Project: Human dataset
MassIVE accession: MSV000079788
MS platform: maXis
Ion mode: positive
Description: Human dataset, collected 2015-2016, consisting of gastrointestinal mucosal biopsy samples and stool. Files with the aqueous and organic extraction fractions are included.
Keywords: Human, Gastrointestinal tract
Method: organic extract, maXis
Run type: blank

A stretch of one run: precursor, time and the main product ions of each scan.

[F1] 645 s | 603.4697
over 25%: 603.4703
5 to 25%: 153.0295; 178.1195; 301.1940; 322.9835; 323.2513; 341.3171; 351.2004; 401.8244; 439.2410; 445.0342; 508.1862; 597.6580; 601.4763

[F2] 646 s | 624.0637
over 25%: 622.0583
5 to 25%: 478.0102; 540.0311
up to 5%: 331.9686; 353.9738; 393.9877; 413.9941; 415.9924; 456.0060; 458.0039; 476.0138; 541.0327; 558.0433; 624.0632

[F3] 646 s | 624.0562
over 25%: 622.0515
5 to 25%: 476.0099; 478.0064; 540.0250; 558.0359
up to 5%: 289.9533; 331.9666; 373.9749; 393.9852; 413.9931; 415.9878; 456.0045; 458.0016; 624.0579

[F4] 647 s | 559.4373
over 25%: 301.2204; 302.2261
5 to 25%: 113.8776; 149.1412; 160.8893; 162.9102; 244.9272; 301.2736; 333.1507; 401.2859; 405.2498; 499.1331; 515.2670; 559.4424

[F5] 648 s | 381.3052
over 25%: 107.0902; 111.0450; 112.1242; 119.0933; 207.2228; 214.2560; 215.2557; 291.6916; 298.1846; 362.2249; 365.2464; 378.3546; 379.3450; 381.3045

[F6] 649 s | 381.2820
over 25%: 104.0633; 107.0818; 139.1459; 152.9917; 157.0941; 158.9594; 163.1512; 175.0401; 176.9440; 203.0116; 205.1836; 214.2441; 321.3007; 338.3253

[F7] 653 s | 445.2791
over 25%: 445.2825
5 to 25%: 93.9411; 155.1086; 173.1228; 179.9229; 189.9615; 211.0238; 243.8293; 277.0883; 301.1507; 316.7671; 353.7937; 354.3847; 443.2686

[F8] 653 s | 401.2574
over 25%: 401.2575
5 to 25%: 98.9557; 131.9588; 143.0650; 144.9783; 155.9614; 169.8691; 178.9758; 219.0332; 237.0976; 245.9164; 281.0963; 285.1230; 399.2749

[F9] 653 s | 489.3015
over 25%: 489.3033
5 to 25%: 170.9823; 185.8835; 215.0944; 227.1678; 263.1173; 298.9471; 315.1630; 321.1126; 322.1171; 349.2025; 353.2324; 374.2097; 376.2735

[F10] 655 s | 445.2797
over 25%: 445.2849
5 to 25%: 120.0716; 147.0037; 159.0650; 167.0522; 267.0499; 277.0874; 281.1468; 311.2834; 333.8857; 359.1423; 401.2681; 442.4036; 443.4201

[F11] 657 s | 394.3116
over 25%: 394.3094
5 to 25%: 128.9529; 128.9710; 133.0754; 134.0852; 150.0384; 150.1139; 170.9784; 174.9777; 187.0071; 199.9851; 307.1248; 328.1686; 359.3495

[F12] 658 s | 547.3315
over 25%: 547.3312
5 to 25%: 116.0735; 140.0572; 150.1260; 226.9390; 242.0310; 282.2553; 365.1397; 381.1219; 465.0872; 482.4007; 513.1115; 545.2859; 545.3226

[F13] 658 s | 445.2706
over 25%: 445.2716
5 to 25%: 131.0765; 159.9554; 217.0772; 238.8287; 277.0873; 289.7649; 304.0738; 323.1824; 351.2057; 385.1907; 403.2611; 443.2773; 443.3656

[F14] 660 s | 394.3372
over 25%: 134.0930; 394.3354
5 to 25%: 323.2487
up to 5%: 106.0613; 135.0954; 149.0148; 154.9684; 177.1236; 189.1216; 190.0878; 195.0751; 322.2418; 339.1471; 349.2239

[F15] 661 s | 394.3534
over 25%: 394.3520
5 to 25%: 134.0993; 135.1018; 323.2668
up to 5%: 98.9662; 109.1069; 118.9777; 168.9911; 184.9843; 189.0093; 322.2584; 324.1319; 325.2638; 333.9865

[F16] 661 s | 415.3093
over 25%: 415.3081
5 to 25%: 90.9771; 116.0557; 124.0855; 168.2064; 177.0702; 179.8318; 210.1852; 241.2159; 298.2825; 333.0934; 400.3150; 413.2990; 413.3456

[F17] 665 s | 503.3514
over 25%: 503.3523
5 to 25%: 154.9720; 155.0219; 184.8871; 213.0286; 215.0527; 252.8790; 270.9755; 321.1272; 347.1698; 379.1834; 457.2580; 501.2851; 501.3306

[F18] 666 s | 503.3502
over 25%: 503.3498
5 to 25%: 160.9629; 173.0080; 184.8867; 279.1640; 289.0375; 312.2076; 322.0623; 337.1261; 369.2085; 405.0880; 483.2432; 484.2357; 501.3639

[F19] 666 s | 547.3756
over 25%: 547.3741
5 to 25%: 97.1039; 152.1395; 169.0593; 175.1481; 214.0420; 220.8480; 274.0859; 305.1439; 313.1918; 344.0282; 367.1070; 381.1499; 545.1945

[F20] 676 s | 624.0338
over 25%: 622.0288
5 to 25%: 477.9873; 540.0056
up to 5%: 290.9260; 331.9547; 351.9594; 393.9696; 413.9756; 415.9693; 455.9863; 475.9918; 541.0074; 558.0139; 624.0325

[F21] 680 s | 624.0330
over 25%: 622.0287
5 to 25%: 477.9872; 540.0057
up to 5%: 267.9405; 331.9544; 373.9620; 393.9701; 413.9757; 415.9720; 455.9851; 475.9941; 541.0093; 558.0170; 624.0287

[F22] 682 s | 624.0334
over 25%: 622.0289
5 to 25%: 540.0042
up to 5%: 269.9366; 289.9415; 331.9548; 393.9688; 413.9748; 415.9744; 455.9869; 475.9931; 477.9875; 541.0074; 558.0150; 624.0314

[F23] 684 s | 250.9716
over 25%: 115.9597
5 to 25%: 117.9612; 130.9767; 133.9752; 140.1003; 165.9145; 167.9167; 186.9350; 192.9316; 201.9952; 206.9351; 208.8849; 208.9474; 236.1358

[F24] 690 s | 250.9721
over 25%: 115.9608; 133.9700
5 to 25%: 85.9008; 90.8979; 114.9611; 115.9842; 117.9600; 143.0777; 167.9113; 169.9664; 177.0514; 186.9322; 190.1036; 211.0645

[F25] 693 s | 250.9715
over 25%: 115.9596
5 to 25%: 109.1051; 113.9648; 116.9633; 117.9588; 127.8605; 133.9697; 136.9721; 138.9848; 149.9092; 171.8660; 186.9349; 199.8677; 211.9451

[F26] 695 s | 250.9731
over 25%: 115.9599; 133.9718
5 to 25%: 98.9863; 114.9611; 114.9877; 117.9612; 185.9280; 186.8697; 196.9278; 202.8831; 203.9377; 205.9261; 208.9673; 223.8612

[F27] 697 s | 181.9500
over 25%: 97.9693; 100.9315
5 to 25%: 98.9647; 107.0901; 107.9496; 113.9639; 116.9485; 123.0846; 124.0768; 125.9616; 129.9572; 136.9721; 141.9591; 145.9311

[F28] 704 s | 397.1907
over 25%: 115.9598; 220.8617; 229.9255; 238.8763; 246.9254; 307.9603; 336.9953; 375.9602
5 to 25%: 80.0548; 97.9684; 176.8736; 256.8851; 270.9728; 374.0393

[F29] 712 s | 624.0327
over 25%: 622.0289
5 to 25%: 540.0037
up to 5%: 289.9417; 331.9527; 393.9691; 413.9756; 415.9719; 455.9865; 457.9828; 475.9919; 477.9882; 541.0063; 558.0126; 624.0317

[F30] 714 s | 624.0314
over 25%: 622.0287
5 to 25%: 477.9879; 540.0043
up to 5%: 289.9430; 331.9527; 351.9579; 393.9700; 413.9753; 415.9716; 455.9863; 475.9929; 541.0098; 558.0153; 624.0314

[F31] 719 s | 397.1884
over 25%: 115.9600; 220.8613
5 to 25%: 56.0285; 133.9678; 135.9109; 168.9570; 172.8628; 174.9820; 198.8711; 229.9201; 275.2968; 296.9398; 337.2908; 393.9648

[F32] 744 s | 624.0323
over 25%: 622.0289
5 to 25%: 540.0056
up to 5%: 289.9418; 331.9526; 351.9580; 393.9689; 413.9745; 415.9712; 455.9851; 475.9903; 477.9872; 541.0061; 558.0147; 624.0328

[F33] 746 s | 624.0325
over 25%: 622.0285
5 to 25%: 540.0046
up to 5%: 289.9417; 331.9529; 351.9590; 393.9696; 413.9747; 415.9710; 455.9862; 475.9914; 477.9880; 541.0068; 558.0162; 624.0331

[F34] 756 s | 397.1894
over 25%: 115.9609
5 to 25%: 45.9650; 97.9682; 113.9649; 119.8944; 170.9731; 238.8719; 247.9315; 256.8870; 269.9291; 301.2608; 310.8656; 311.1671; 338.9562

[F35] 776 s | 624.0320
over 25%: 622.0287
5 to 25%: 477.9875; 540.0043; 558.0144
up to 5%: 289.9435; 331.9533; 393.9696; 413.9721; 415.9704; 455.9853; 457.9812; 475.9912; 541.0066; 624.0312

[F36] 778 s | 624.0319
over 25%: 622.0289
5 to 25%: 540.0043
up to 5%: 331.9537; 351.9579; 393.9703; 413.9756; 415.9702; 455.9859; 475.9928; 477.9876; 541.0067; 558.0150; 624.0311

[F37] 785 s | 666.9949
over 25%: 622.0274
5 to 25%: 475.9917; 540.0054; 622.1002; 623.0291
up to 5%: 194.9491; 329.9565; 413.9803; 416.0617; 478.9905; 532.2057; 558.0106; 578.0328; 624.0307

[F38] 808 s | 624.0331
over 25%: 622.0288
5 to 25%: 477.9883; 540.0045; 558.0152
up to 5%: 289.9420; 331.9516; 351.9586; 393.9687; 413.9754; 415.9715; 455.9863; 475.9923; 541.0060; 624.0317

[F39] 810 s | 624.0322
over 25%: 622.0292
5 to 25%: 477.9887; 540.0053
up to 5%: 289.9435; 331.9522; 351.9601; 393.9705; 413.9753; 415.9716; 455.9863; 475.9923; 541.0052; 558.0157; 624.0326

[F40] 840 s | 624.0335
over 25%: 622.0286
5 to 25%: 540.0054; 558.0143
up to 5%: 331.9532; 351.9608; 393.9699; 413.9771; 415.9718; 455.9870; 457.9799; 475.9905; 477.9888; 541.0049; 624.0335

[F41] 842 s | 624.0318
over 25%: 622.0290
5 to 25%: 477.9886; 540.0051
up to 5%: 269.9353; 289.9434; 331.9535; 393.9704; 413.9756; 415.9718; 455.9858; 475.9921; 541.0064; 558.0168; 624.0354

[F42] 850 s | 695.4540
over 25%: 695.4518
5 to 25%: 599.3701
up to 5%: 133.0899; 174.9785; 323.0144; 367.2050; 401.0483; 443.1236; 483.1289; 554.6613; 556.8028; 577.9000; 647.8641; 693.3445

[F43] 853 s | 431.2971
over 25%: 431.2982
up to 5%: 114.9600; 133.9314; 158.9606; 220.8735; 223.9803; 226.9262; 245.9867; 257.1473; 271.9533; 325.8180; 332.1201; 357.7780; 384.2853

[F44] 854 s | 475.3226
over 25%: 475.3216
5 to 25%: 115.9639; 121.1057; 144.0761; 172.9912; 213.0010; 221.1471; 318.7773; 333.1854; 375.1671; 375.1941; 380.7358; 381.0539; 389.8660

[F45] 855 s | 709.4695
over 25%: 709.4707
up to 5%: 133.0840; 166.9197; 173.9704; 177.1149; 238.9021; 304.0558; 327.0499; 343.1246; 348.1580; 360.3318; 409.7053; 664.5765; 695.3642

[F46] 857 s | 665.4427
over 25%: 622.0295; 665.4431
5 to 25%: 269.9400; 290.0985; 383.0119; 393.9839; 398.9771; 415.9769; 477.9822; 526.2073; 537.3323; 540.0029; 540.0109; 623.0294

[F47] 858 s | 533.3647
over 25%: 533.3648
up to 5%: 111.0404; 140.0343; 177.0381; 185.1401; 186.0744; 204.9980; 227.0759; 346.0247; 361.2038; 379.8557; 406.2482; 410.9856; 450.2447

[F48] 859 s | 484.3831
over 25%: 481.3123; 482.3128
5 to 25%: 96.9696; 133.0868; 156.9943; 179.1152; 184.9806; 195.1273; 215.0366; 225.0227; 293.1469; 451.2590; 471.2576; 481.0909

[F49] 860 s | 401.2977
over 25%: 401.2978
5 to 25%: 115.9637; 117.9634; 283.2736; 355.9628
up to 5%: 129.9902; 139.0356; 162.0524; 205.0834; 266.9748; 271.9496; 284.2654; 331.9615; 373.9705

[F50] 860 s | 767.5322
over 25%: 767.5318
up to 5%: 134.0971; 149.1416; 158.9699; 179.1281; 220.0177; 425.0875; 473.2404; 518.1365; 530.1509; 591.9060; 708.3276; 742.3152; 765.5168

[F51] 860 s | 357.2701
over 25%: 357.2702
5 to 25%: 113.9658; 126.9688; 133.9337; 138.0342; 139.0379; 148.0875; 180.9712; 181.0033; 189.0224; 234.9068; 251.0543; 295.8123; 301.8221

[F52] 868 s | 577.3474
over 25%: 301.1255; 577.3497
5 to 25%: 302.1305; 409.1649; 410.1677
up to 5%: 78.9998; 149.0151; 186.0083; 245.0631; 301.1829; 303.1283; 345.2206; 411.1721; 575.3445

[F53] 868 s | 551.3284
over 25%: 149.0136; 548.3483; 551.3260
5 to 25%: 110.0673; 151.1419; 158.9552; 186.8931; 271.1144; 345.2151; 381.1440; 388.1726; 494.9913; 513.1947; 549.3718

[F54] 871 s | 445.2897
over 25%: 277.1037; 445.2957
5 to 25%: 194.9957; 201.1247; 215.0352; 221.8953; 226.0601; 231.0485; 240.1065; 278.1028; 279.1023; 359.1520; 443.2852; 443.3257

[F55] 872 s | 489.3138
over 25%: 321.1291; 323.1205; 487.3131
5 to 25%: 69.9123; 107.0859; 165.0188; 197.0132; 206.0626; 208.0161; 213.0431; 280.1546; 322.1932; 372.1855; 482.1849

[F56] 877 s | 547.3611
over 25%: 547.3584
5 to 25%: 207.0532; 241.1536; 264.9444; 343.1981; 381.1412; 479.4351; 545.3523
up to 5%: 141.0188; 159.0273; 184.9764; 243.0217; 465.2484; 529.3799

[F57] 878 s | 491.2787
over 25%: 321.1235; 351.2359; 489.3140; 491.2778
5 to 25%: 191.0955; 282.1496; 306.1832; 323.1133; 325.2105; 327.2111; 328.2156; 373.2171; 374.2604; 475.3005

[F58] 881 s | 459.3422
over 25%: 459.3425
5 to 25%: 135.0085; 181.0228; 201.1408; 257.8505; 289.1640; 303.2445; 332.0836; 336.1931; 337.1955; 354.2000; 357.2047; 457.3594; 457.7898

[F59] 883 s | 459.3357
over 25%: 459.3347
5 to 25%: 189.1658; 369.2480; 417.2152; 419.2636; 457.3532
up to 5%: 147.1150; 163.9896; 194.9611; 261.8904; 293.1143; 325.2243; 343.2148; 456.3113

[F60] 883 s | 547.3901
over 25%: 547.3877
5 to 25%: 91.0548; 107.9700; 139.0317; 149.1375; 151.1543; 250.1861; 302.8694; 323.2520; 382.1628; 448.9539; 483.1064; 545.3088; 545.3932
